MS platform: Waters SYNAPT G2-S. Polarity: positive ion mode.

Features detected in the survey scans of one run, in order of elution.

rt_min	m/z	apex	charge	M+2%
9.61	449.383	1.9e3	-	-
9.61	339.287	7.6e2	-	-
9.61	677.473	4.8e2	-	-
9.61	540.384	4.5e2	-	-
9.61	159.059	4.4e2	-	-
9.61	443.313	4.1e2	-	-
9.63	645.464	5.9e3	1	-
9.63	570.598	1.7e3	1	-
9.63	489.289	1.2e3	-	-
9.63	738.568	7.2e2	-	-
9.63	706.512	4.6e2	-	-
9.63	776.547	4.3e2	-	-
9.65	623.452	6.9e3	2	-
9.65	355.071	6.6e2	-	-
9.65	694.529	5.2e2	-	-
9.65	379.193	4.7e2	-	-
9.65	599.414	4.5e2	-	-
9.65	709.502	4.1e2	-	-
9.66	619.360	4.7e2	-	-
9.68	557.412	5.2e3	-	-
9.68	392.314	1.1e3	-	-
9.68	732.510	1.1e3	-	-
9.68	737.551	6.9e2	-	-
9.68	661.502	4.3e2	-	-
9.68	584.475	4.2e2	-	-
9.68	663.453	3.9e2	-	-
9.71	535.399	6.7e3	-	-
9.71	929.720	3.6e3	1	-
9.71	493.349	1.8e3	1	-
9.71	423.323	1.5e3	-	-
9.71	439.297	1.1e3	-	-
9.71	558.408	8.5e2	-	-
9.71	728.550	8.3e2	-	-
9.71	399.325	6.3e2	-	-
9.71	677.477	5.9e2	-	-
9.71	689.478	5.4e2	-	-
9.71	720.523	5.4e2	-	-
9.71	772.586	4.8e2	-	-
9.71	675.516	4.6e2	-	-
9.71	665.388	4.3e2	-	-
9.71	694.517	4.2e2	1	-
9.71	539.355	3.8e2	-	-
9.71	351.256	3.8e2	-	-
9.73	513.386	5.6e3	-	-
9.73	914.749	1.4e3	-	-
9.73	607.362	5.4e2	-	-
9.73	777.629	4.4e2	-	-
9.73	790.591	3.9e2	-	-
9.74	491.374	3.1e3	-	-
9.74	483.363	1.4e3	-	-
9.74	772.568	4.9e2	-	-
9.74	533.317	4.5e2	-	-
9.76	469.361	1.4e3	-	-
9.76	510.330	5.7e2	-	-
9.76	773.579	5.5e2	-	-
9.76	729.559	5.3e2	-	-
9.76	814.596	4.6e2	-	-
9.76	753.526	4.2e2	-	-
9.78	519.404	1.5e3	2	-
9.78	510.891	1.1e3	-	-
9.78	1020.779	9.7e2	1	-
9.78	816.608	4.6e2	-	-
9.78	789.595	4.0e2	-	-
9.79	688.483	1.8e3	-	-
9.79	833.641	1.6e3	-	-
9.79	931.723	1.0e3	-	-
9.79	534.314	4.5e2	-	-
9.79	666.472	4.3e2	-	-
9.79	746.548	3.8e2	-	-
9.81	788.609	3.0e3	1	-
9.81	684.525	7.7e2	-	-
9.81	622.442	6.6e2	-	-
9.81	495.308	5.9e2	-	-
9.81	693.526	4.5e2	-	-
9.81	594.452	4.0e2	-	-
9.83	744.585	3.0e3	-	-
9.83	600.431	1.8e3	-	-
9.83	593.344	1.0e3	-	-
9.83	733.529	7.1e2	-	-
9.83	577.370	6.7e2	-	-
9.83	335.125	6.0e2	-	-
9.83	561.361	5.1e2	-	-
9.83	572.416	4.6e2	-	-
9.83	626.661	4.2e2	-	-
9.83	748.551	3.9e2	1	-
9.83	605.401	3.9e2	-	-
9.85	700.557	3.8e3	1	-
9.85	720.517	7.4e2	-	-
9.85	640.502	5.6e2	1	-
9.85	337.105	4.5e2	-	-
9.85	717.562	4.3e2	-	-
9.86	656.530	3.3e3	-	-
9.86	732.502	9.0e2	1	-
9.88	612.504	3.1e3	-	-
9.88	406.330	1.1e3	1	-
9.88	313.186	4.2e2	-	-
9.90	568.477	3.7e3	-	-
9.90	425.410	1.3e3	-	-
9.90	507.365	8.9e2	-	-
9.90	551.337	4.5e2	-	-
